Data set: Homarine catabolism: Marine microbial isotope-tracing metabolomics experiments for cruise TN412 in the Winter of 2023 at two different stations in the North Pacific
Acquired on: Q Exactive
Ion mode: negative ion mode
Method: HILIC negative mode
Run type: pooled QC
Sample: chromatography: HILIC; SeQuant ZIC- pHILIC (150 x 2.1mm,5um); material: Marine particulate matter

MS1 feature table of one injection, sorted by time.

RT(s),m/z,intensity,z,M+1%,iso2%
357,137.046,7.5e4,-,-,-
357,169.051,6.6e4,-,-,-
357,103.029,4.9e4,-,-,-
357,110.071,4.4e4,-,-,-
358,162.078,1.8e5,-,-,-
358,173.046,1.1e5,-,-,-
358,216.089,1.1e5,-,-,-
358,110.043,1.1e5,-,-,-
359,347.886,1.9e5,-,-,-
359,824.726,6.2e4,-,-,-
359,559.815,5.1e4,-,-,-
359,377.983,4.5e4,-,-,-
361,179.057,6.8e4,-,-,-
361,109.941,5.6e4,-,-,-
362,718.762,6.3e4,-,-,-
362,229.084,5.9e4,-,-,-
362,238.128,5.4e4,-,-,-
362,64.018,5.2e4,-,-,-
363,158.046,9.9e4,-,-,-
363,147.030,6.5e4,-,-,-
363,178.062,5.6e4,-,-,-
363,223.074,4.7e4,-,-,-
363,149.054,4.6e4,-,-,-
364,110.035,4.7e5,-,-,-
364,111.055,4.4e5,-,-,-
364,171.067,4.4e5,-,-,-
364,159.067,4.3e5,-,-,-
364,90.009,3.8e5,-,-,-
364,122.035,3.7e5,-,-,-
364,186.078,3.7e5,1,11,-
364,95.024,3.5e5,-,-,-
364,138.066,3.4e5,-,-,-
364,146.071,3.2e5,-,-,-
364,162.067,2.9e5,-,-,-
364,108.056,2.8e5,-,-,-
364,144.056,2.7e5,-,-,-
364,173.083,2.7e5,-,-,-
364,135.067,2.7e5,-,-,-
364,175.062,2.6e5,-,-,-
364,97.040,2.6e5,-,-,-
364,67.029,2.5e5,-,-,-
364,177.078,2.5e5,-,-,-
364,149.046,2.3e5,-,-,-
364,172.062,2.3e5,-,-,-
364,69.008,2.2e5,-,-,-
364,198.078,2.2e5,-,-,-
364,189.078,2.2e5,-,-,-
364,93.008,2.0e5,-,-,-
364,161.082,2.0e5,-,-,-
364,116.024,2.0e5,-,-,-
364,89.013,1.9e5,-,-,-
364,187.062,1.6e5,-,-,-
364,119.060,1.6e5,-,-,-
364,119.024,1.4e5,-,-,-
364,135.055,1.4e5,-,-,-
364,202.073,1.4e5,-,-,-
364,160.062,1.4e5,-,-,-
364,183.067,1.4e5,-,-,-
364,225.089,1.4e5,-,-,-
364,210.078,1.3e5,-,-,-
364,146.035,1.3e5,-,-,-
364,160.051,1.3e5,-,-,-
364,158.072,1.2e5,-,-,-
364,185.083,1.2e5,-,-,-
364,188.094,1.2e5,-,-,-
364,125.035,1.2e5,-,-,-
364,174.067,1.1e5,-,-,-
364,201.078,1.1e5,-,-,-
364,213.089,1.1e5,-,-,-
364,612.797,1.1e5,-,-,-
364,151.062,1.1e5,-,-,-
364,122.071,1.0e5,-,-,-
364,120.019,9.9e4,-,-,-
364,148.062,9.7e4,-,-,-
364,84.019,9.7e4,-,-,-
364,204.089,9.3e4,-,-,-
364,164.082,9.2e4,-,-,-
364,201.089,9.0e4,-,-,-
364,95.060,8.9e4,-,-,-
364,119.035,8.8e4,-,-,-
364,196.062,8.5e4,-,-,-
364,119.048,7.8e4,-,-,-
364,188.057,7.8e4,-,-,-
364,115.050,7.7e4,-,-,-
364,134.046,7.2e4,-,-,-
364,143.035,6.8e4,-,-,-
364,146.046,6.7e4,-,-,-
364,149.082,6.6e4,-,-,-
364,176.082,6.4e4,-,-,-
364,237.089,6.3e4,-,-,-
364,137.071,6.1e4,-,-,-
364,205.073,6.0e4,-,-,-
364,72.992,5.6e4,-,-,-
364,178.073,5.6e4,-,-,-
364,103.029,5.5e4,-,-,-
364,151.050,5.3e4,-,-,-
364,241.084,5.1e4,-,-,-
364,224.094,5.1e4,-,-,-
364,116.034,5.0e4,-,-,-
364,242.105,4.7e4,-,-,-
364,154.061,4.6e4,-,-,-
364,215.105,4.4e4,-,-,-
364,129.045,4.4e4,-,-,-
364,172.051,4.3e4,-,-,-
364,197.083,4.2e4,-,-,-
365,76.987,4.0e5,-,-,-
365,79.029,1.5e5,-,-,-
365,123.067,1.4e5,-,-,-
365,165.077,1.4e5,-,-,-
365,161.046,1.4e5,-,-,-
365,135.030,1.1e5,-,-,-
365,114.935,1.1e5,-,-,-
365,152.046,9.9e4,-,-,-
365,117.020,9.5e4,-,-,-
365,142.040,8.5e4,-,-,-
365,76.003,8.3e4,-,-,-
365,203.093,8.1e4,-,-,-
365,187.073,8.0e4,-,-,-
365,61.036,7.1e4,-,-,-
365,150.030,6.6e4,-,-,-
365,152.038,6.3e4,-,-,-
365,199.062,6.2e4,-,-,-
365,251.105,5.8e4,-,-,-
365,170.046,5.3e4,-,-,-
367,61.037,4.4e4,-,-,-
367,199.170,4.3e4,-,-,-
367,213.074,1.4e5,-,-,-
367,148.112,4.1e4,-,-,-
369,250.036,4.8e4,-,-,-
370,91.021,1.9e5,-,-,-
372,293.176,5.3e4,-,-,-
373,92.032,7.1e4,-,-,-
373,243.100,5.0e4,-,-,-
373,109.941,4.9e4,-,-,-
373,99.055,4.9e4,-,-,-
374,91.039,1.7e5,-,-,-
374,124.000,4.4e4,-,-,-
375,72.008,5.3e4,-,-,-
376,61.018,2.3e5,-,-,-
376,211.911,8.3e4,-,-,-
376,224.046,7.8e4,-,-,-
376,61.027,7.2e4,-,-,-
378,107.043,4.5e5,-,-,-
378,111.055,3.6e5,-,-,-
378,212.236,7.4e4,-,-,-
378,166.062,6.2e4,-,-,-
378,281.997,5.8e4,-,-,-
378,144.060,1.7e5,-,-,-
378,290.018,7.5e4,-,-,-
379,92.049,1.3e5,-,-,-
380,99.067,5.7e4,-,-,-
380,718.763,4.2e4,-,-,-
381,112.039,4.3e4,-,-,-
382,212.018,5.0e4,-,-,-
382,96.044,4.4e4,-,-,-
383,136.039,1.3e5,-,-,-
384,76.969,4.0e5,-,-,-
384,119.048,4.4e4,-,-,-
384,178.062,4.1e4,-,-,-
384,107.049,4.1e4,-,-,-
385,143.057,6.7e4,-,-,-
385,172.007,6.3e4,-,-,-
385,337.906,5.4e4,-,-,-
385,395.982,5.2e4,-,-,-
386,330.010,5.7e4,-,-,-
386,143.035,5.3e4,-,-,-
386,216.025,5.0e4,-,-,-
386,176.057,5.0e4,-,-,-
387,61.017,4.3e5,-,-,-
387,111.019,2.4e5,-,-,-
387,99.055,4.6e4,-,-,-
388,61.001,1.8e5,-,-,-
389,211.278,4.2e4,-,-,-
390,214.080,1.3e5,-,-,-
392,139.050,6.2e4,-,-,-
392,85.040,4.7e4,-,-,-
395,237.124,2.6e5,-,-,-
395,207.066,5.3e4,-,-,-
396,131.043,4.2e4,-,-,-
397,211.912,5.3e4,-,-,-
397,110.024,4.7e4,-,-,-
397,212.236,4.3e4,-,-,-
398,164.071,2.1e5,-,-,-
398,685.776,4.3e4,-,-,-
399,61.001,3.3e5,-,-,-
399,76.003,5.8e4,-,-,-
401,90.009,2.1e5,-,-,-
401,149.046,1.3e5,-,-,-
401,147.056,4.3e4,-,-,-
402,196.062,6.0e4,-,-,-
402,155.035,4.5e4,-,-,-
402,218.104,4.1e4,-,-,-
404,172.121,4.7e4,-,-,-
405,121.051,4.4e5,-,-,-
405,61.017,2.3e5,-,-,-
405,179.057,4.1e4,-,-,-
406,206.950,1.2e5,-,-,-
406,61.027,1.1e5,-,-,-
406,135.970,7.2e4,-,-,-
406,377.983,6.9e4,-,-,-
406,293.177,6.0e4,-,-,-
406,151.039,6.0e4,-,-,-
406,272.922,5.8e4,-,-,-
406,123.945,5.5e4,-,-,-
409,272.019,4.8e4,-,-,-
410,228.089,4.6e4,-,-,-
411,198.078,1.4e5,-,-,-
411,116.024,1.3e5,-,-,-
411,119.060,1.3e5,-,-,-
411,100.039,8.6e4,-,-,-
411,104.024,8.4e4,-,-,-
411,156.056,7.3e4,-,-,-
411,188.057,5.5e4,-,-,-
411,199.073,5.0e4,-,-,-
411,178.062,4.1e4,-,-,-
412,121.051,4.1e5,-,-,-
412,206.046,1.0e5,-,-,-
412,61.027,6.9e4,-,-,-
412,147.030,6.1e4,-,-,-
412,169.051,5.6e4,-,-,-
412,119.048,5.6e4,-,-,-
412,139.050,5.5e4,-,-,-
412,137.046,5.2e4,-,-,-
412,200.057,4.4e4,-,-,-
412,119.035,4.1e4,-,-,-
412,94.003,4.1e4,-,-,-
413,158.046,6.2e4,-,-,-
414,210.059,1.2e5,-,-,-
414,215.009,6.2e4,-,-,-
414,98.035,5.3e4,-,-,-
414,191.057,5.0e4,-,-,-
415,80.964,4.4e5,-,-,-
415,61.001,4.0e5,-,-,-
415,112.998,5.4e4,-,-,-
415,442.853,4.6e4,-,-,-
416,61.998,1.1e5,-,-,-
416,68.024,7.3e4,-,-,-
416,61.036,6.9e4,-,-,-
416,212.132,5.5e4,-,-,-
416,101.980,5.5e4,-,-,-
416,579.811,5.4e4,-,-,-
417,214.080,1.6e5,-,-,-
417,226.054,9.3e4,-,-,-
417,61.027,6.5e4,-,-,-
417,184.007,5.4e4,-,-,-
418,199.170,5.1e4,-,-,-
418,283.638,4.7e4,-,-,-
418,212.017,4.5e4,-,-,-
419,61.017,4.7e5,-,-,-
419,212.236,5.3e4,-,-,-
419,328.046,4.7e4,-,-,-
420,80.964,4.1e5,-,-,-
420,79.956,8.4e4,-,-,-
420,72.992,8.2e4,-,-,-
420,140.046,5.3e4,-,-,-
421,559.815,5.8e4,-,-,-
421,169.098,1.7e5,-,-,-
421,90.027,1.1e5,-,-,-
421,337.906,7.1e4,-,-,-
423,665.780,4.3e4,-,-,-
424,104.024,5.0e4,-,-,-
425,211.912,6.6e4,-,-,-
425,127.050,4.4e4,-,-,-
427,148.112,4.7e4,-,-,-
428,213.074,2.0e5,-,-,-
428,204.088,4.2e4,-,-,-
428,203.093,4.2e4,-,-,-
429,87.008,5.2e4,-,-,-
430,718.762,7.6e4,-,-,-
430,80.916,5.5e4,-,-,-
431,159.029,9.0e4,-,-,-
431,115.029,4.8e4,-,-,-
431,123.067,4.1e4,-,-,-
433,61.004,6.6e4,-,-,-
433,214.081,1.5e5,-,-,-
434,135.030,1.9e5,-,-,-
434,95.979,1.8e5,-,-,-
434,61.027,6.5e4,-,-,-
435,146.965,1.5e5,-,-,-
435,824.726,7.3e4,-,-,-
435,157.012,4.1e4,-,-,-
439,74.993,1.2e5,-,-,-
441,115.075,1.5e5,-,-,-
445,107.036,3.7e5,-,-,-
445,61.017,2.3e5,-,-,-
446,61.002,1.8e5,-,-,-
448,389.870,4.3e4,-,-,-
449,199.037,4.1e4,-,-,-
453,152.001,7.1e4,-,-,-
453,356.885,5.3e4,-,-,-
454,115.075,1.3e5,-,-,-
454,212.236,4.4e4,-,-,-
455,61.017,3.6e5,-,-,-
455,239.140,6.4e4,-,-,-
456,130.086,3.2e5,-,-,-
457,82.029,3.5e5,-,-,-
457,118.040,3.2e5,-,-,-
457,158.035,4.3e4,-,-,-
458,80.916,5.5e4,-,-,-
458,131.043,4.3e4,-,-,-
460,74.993,1.3e5,-,-,-
460,61.027,6.6e4,-,-,-
461,155.082,6.8e4,-,-,-
462,214.082,1.2e5,-,-,-
462,211.073,4.6e4,-,-,-
463,200.094,1.2e5,-,-,-
463,158.072,9.0e4,-,-,-
463,119.024,8.7e4,-,-,-
463,201.078,8.3e4,-,-,-
463,174.067,6.0e4,-,-,-
463,149.082,5.4e4,-,-,-
463,93.045,4.8e4,-,-,-
463,559.815,4.7e4,-,-,-
463,243.100,4.7e4,-,-,-
463,227.105,4.6e4,-,-,-
463,125.071,4.1e4,-,-,-
464,123.055,3.4e5,-,-,-
464,189.078,1.5e5,-,-,-
464,84.044,6.2e4,-,-,-
464,199.073,5.0e4,-,-,-
464,146.054,4.8e4,-,-,-
465,76.987,1.5e5,-,-,-
465,110.024,4.8e4,-,-,-
467,180.052,5.3e4,-,-,-
468,61.001,2.7e5,-,-,-
468,80.964,3.1e5,-,-,-
469,61.028,4.8e4,-,-,-
470,168.049,9.3e4,-,-,-
471,154.086,4.5e4,-,-,-
472,175.062,4.5e5,-,-,-
472,135.067,4.2e5,-,-,-
472,122.035,4.1e5,-,-,-
472,246.930,4.1e5,-,-,-
472,268.925,3.9e5,-,-,-
472,140.965,3.8e5,-,-,-
472,179.057,3.5e5,-,-,-
472,347.886,3.2e5,-,-,-
472,506.833,3.2e5,-,-,-
472,90.009,2.9e5,-,-,-
472,367.882,2.9e5,-,-,-
472,156.942,2.9e5,-,-,-
472,173.083,2.8e5,-,-,-
472,612.797,2.4e5,-,-,-
472,119.024,2.3e5,-,-,-
472,200.094,2.3e5,-,-,-
472,303.903,2.3e5,-,-,-
472,222.915,2.3e5,-,-,-
472,336.889,2.2e5,-,-,-
472,172.062,2.1e5,-,-,-
472,145.983,2.1e5,-,-,-
472,202.073,2.0e5,-,-,-
472,140.977,1.9e5,-,-,-
472,184.967,1.9e5,-,-,-
472,133.040,1.9e5,-,-,-
472,84.019,1.9e5,-,-,-
472,418.866,1.8e5,-,-,-
472,389.871,1.7e5,-,-,-
472,96.987,1.7e5,-,-,-
472,206.950,1.7e5,-,-,-
472,225.089,1.7e5,-,-,-
472,356.885,1.6e5,-,-,-
472,160.062,1.4e5,-,-,-
472,546.826,1.3e5,-,-,-
472,216.089,1.3e5,-,-,-
472,94.040,1.3e5,-,-,-
472,191.093,1.2e5,-,-,-
472,109.051,1.2e5,-,-,-
472,462.850,1.2e5,-,-,-
472,96.959,1.1e5,-,-,-
472,178.062,1.1e5,-,-,-
472,151.062,9.9e4,-,-,-
472,495.836,9.9e4,-,-,-
472,149.082,9.8e4,-,-,-
472,255.100,9.4e4,-,-,-
472,205.073,9.2e4,-,-,-
472,204.089,9.1e4,-,-,-
472,228.089,9.1e4,-,-,-
472,127.050,8.7e4,-,-,-
472,112.039,8.4e4,-,-,-
472,230.105,8.0e4,-,-,-
472,112.050,7.4e4,-,-,-
472,87.008,7.0e4,-,-,-
472,548.817,7.0e4,-,-,-
472,242.105,5.5e4,-,-,-
472,188.083,5.3e4,-,-,-
472,158.035,5.2e4,-,-,-
472,103.998,5.0e4,-,-,-
472,377.983,4.7e4,-,-,-
472,154.061,4.5e4,-,-,-
472,61.011,4.5e4,-,-,-
473,718.761,4.4e4,-,-,-
473,77.968,4.1e4,-,-,-
474,111.055,2.6e5,-,-,-
474,96.008,8.8e4,-,-,-
474,94.004,7.1e4,-,-,-
474,72.992,5.4e4,-,-,-
474,171.138,4.6e4,-,-,-
474,149.054,4.1e4,-,-,-
475,124.051,2.6e5,-,-,-
475,76.987,1.6e5,-,-,-
